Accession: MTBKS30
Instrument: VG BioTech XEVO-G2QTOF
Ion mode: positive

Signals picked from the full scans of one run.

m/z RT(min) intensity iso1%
165.052 2.32 1.5e2 -
171.148 2.32 1.2e2 -
415.096 2.34 2.2e2 -
127.074 2.34 1.6e2 -
415.110 2.35 1.7e2 -
113.964 2.35 1.5e2 -
210.113 2.35 1.2e2 -
158.083 2.35 1.2e2 -
147.931 2.35 1.2e2 -
149.933 2.35 1.1e2 -
165.057 2.36 1.1e2 -
307.082 2.36 1.1e2 -
219.133 2.36 2.5e2 -
308.092 2.36 1.8e2 -
169.977 2.37 3.2e2 -
128.952 2.37 3.2e2 -
113.060 2.38 1.4e2 -
112.018 2.38 1.3e2 -
709.210 2.38 1.2e2 -
384.115 2.38 2.8e2 -
111.020 2.38 2.7e2 -
171.999 2.38 1.3e2 -
182.081 2.38 1.3e2 -
159.966 2.38 1.1e2 -
331.077 2.38 2.2e2 -
129.019 2.39 1.9e2 -
171.991 2.39 1.7e2 -
89.507 2.39 1.2e2 -
169.047 2.39 3.4e2 -
151.039 2.39 1.2e2 -
157.133 2.42 2.6e2 -
169.054 2.42 2.0e2 -
111.984 2.42 1.2e2 -
299.139 2.42 3.0e2 -
158.077 2.42 1.3e2 -
169.974 2.43 1.8e2 -
234.114 2.43 1.7e2 -
271.077 2.43 1.2e2 -
141.958 2.44 3.1e2 -
283.172 2.45 1.6e2 -
500.116 2.45 1.1e2 -
158.082 2.45 3.4e2 -
111.043 2.45 1.8e2 -
151.034 2.45 1.7e2 -
199.991 2.45 1.3e2 -
745.156 2.45 1.2e2 -
184.986 2.45 1.2e2 -
516.141 2.45 1.2e2 -
296.151 2.46 3.2e2 -
481.206 2.46 2.9e2 -
660.171 2.46 2.7e2 -
382.059 2.46 2.2e2 -
175.059 2.46 2.0e2 -
735.657 2.46 2.0e2 64
516.217 2.46 1.5e2 -
519.150 2.46 1.5e2 -
164.047 2.46 1.4e2 -
762.114 2.47 3.0e2 40
354.097 2.47 2.1e2 -
391.041 2.47 2.0e2 -
281.106 2.47 1.2e2 -
181.052 2.48 3.2e2 -
157.050 2.48 3.1e2 -
135.043 2.48 3.1e2 -
762.102 2.48 2.8e2 43
193.071 2.48 2.2e2 -
370.101 2.48 2.2e2 -
481.198 2.48 2.1e2 -
139.040 2.48 1.9e2 -
129.055 2.48 1.4e2 -
551.117 2.48 1.2e2 -
281.100 2.48 1.1e2 -
497.115 2.49 1.6e2 -
113.965 2.49 1.4e2 -
706.189 2.49 1.4e2 -
689.174 2.50 3.3e2 -
179.032 2.50 2.6e2 -
726.219 2.50 2.6e2 -
408.005 2.50 1.5e2 -
723.164 2.50 1.5e2 -
175.055 2.50 1.2e2 -
724.181 2.50 1.1e2 -
166.085 2.51 1.2e2 -
803.144 2.51 1.2e2 -
408.017 2.51 1.1e2 -
708.182 2.51 3.3e2 -
366.088 2.51 1.1e2 -
171.991 2.52 2.0e2 -
353.081 2.52 1.9e2 -
151.040 2.52 1.8e2 -
449.042 2.52 1.7e2 -
112.017 2.53 2.0e2 -
339.158 2.53 1.8e2 -
745.145 2.53 1.2e2 -
128.953 2.53 1.9e2 -
202.957 2.54 1.7e2 -
193.066 2.54 1.4e2 -
105.068 2.57 3.3e2 -
707.175 2.57 1.6e2 -
129.017 2.57 1.5e2 -
102.033 2.57 1.2e2 -
122.097 2.57 2.8e2 -
342.213 2.57 1.8e2 -
139.037 2.57 1.8e2 -
115.075 2.57 1.6e2 -
99.081 2.57 1.5e2 -
317.102 2.57 1.5e2 -
113.060 2.58 2.8e2 -
707.196 2.58 2.6e2 -
154.989 2.58 2.2e2 -
135.101 2.58 1.8e2 -
158.004 2.58 1.4e2 -
110.020 2.58 3.5e2 -
171.994 2.58 2.3e2 -
130.049 2.58 1.3e2 -
127.073 2.58 1.2e2 -
308.094 2.58 2.0e2 -
113.964 2.59 1.9e2 -
500.127 2.59 1.8e2 -
229.156 2.59 1.6e2 -
182.985 2.59 3.0e2 -
171.990 2.59 2.0e2 -
339.047 2.59 1.6e2 -
382.066 2.59 1.2e2 -
111.020 2.59 3.4e2 -
128.950 2.60 3.8e2 -
705.163 2.60 1.7e2 -
146.116 2.60 1.5e2 -
153.127 2.60 1.4e2 -
158.001 2.60 1.9e2 -
747.163 2.60 1.8e2 -
184.985 2.60 1.7e2 -
141.954 2.60 1.6e2 -
182.963 2.60 1.4e2 -
691.202 2.60 3.3e2 -
692.186 2.60 2.5e2 -
265.158 2.60 1.5e2 -
515.119 2.61 3.5e2 -
709.213 2.61 3.2e2 -
186.956 2.61 3.2e2 -
202.951 2.61 3.7e2 -
130.053 2.61 1.9e2 -
138.053 2.61 1.8e2 -
707.164 2.61 1.3e2 -
153.129 2.61 1.2e2 -
325.071 2.62 2.0e2 -
710.209 2.62 1.9e2 -
447.111 2.62 1.5e2 -
116.070 2.62 1.2e2 -
112.018 2.62 1.7e2 -
277.105 2.62 1.4e2 -
147.064 2.64 1.2e2 -
450.042 2.64 1.2e2 -
130.049 2.64 1.2e2 -
129.055 2.64 1.1e2 -
409.019 2.65 2.1e2 -
148.060 2.65 1.8e2 -
761.092 2.65 1.6e2 -
398.147 2.66 3.2e2 -
1118.190 2.66 2.5e2 91
377.076 2.66 2.0e2 -
760.084 2.66 1.9e2 -
1115.229 2.66 1.5e2 -
400.152 2.66 1.5e2 -
1114.200 2.68 3.4e2 -
135.043 2.68 3.4e2 -
1118.230 2.68 2.7e2 -
728.176 2.68 2.4e2 101
183.065 2.68 2.1e2 -
551.625 2.68 1.5e2 -
764.113 2.68 1.4e2 -
500.136 2.68 1.1e2 -
707.175 2.69 3.0e2 -
1115.174 2.69 2.8e2 -
728.157 2.69 2.1e2 -
601.079 2.69 1.9e2 -
157.050 2.69 1.9e2 -
307.083 2.69 1.8e2 -
518.143 2.69 1.3e2 -
1472.313 2.69 1.2e2 -
354.090 2.73 3.4e2 -
515.112 2.73 3.3e2 -
288.017 2.73 2.7e2 -
377.089 2.73 1.5e2 -
1063.299 2.73 1.3e2 -
182.981 2.74 1.7e2 -
134.036 2.74 1.3e2 -
447.112 2.75 3.0e2 -
408.014 2.75 2.4e2 -
693.207 2.75 1.7e2 -
448.201 2.75 1.4e2 -
154.993 2.75 1.4e2 -
141.955 2.75 1.3e2 -
199.990 2.75 1.3e2 -
454.019 2.76 1.7e2 -
709.221 2.76 1.5e2 -
498.012 2.77 1.3e2 -
112.018 2.77 1.2e2 -
308.091 2.78 1.2e2 -
192.064 2.79 1.6e2 -
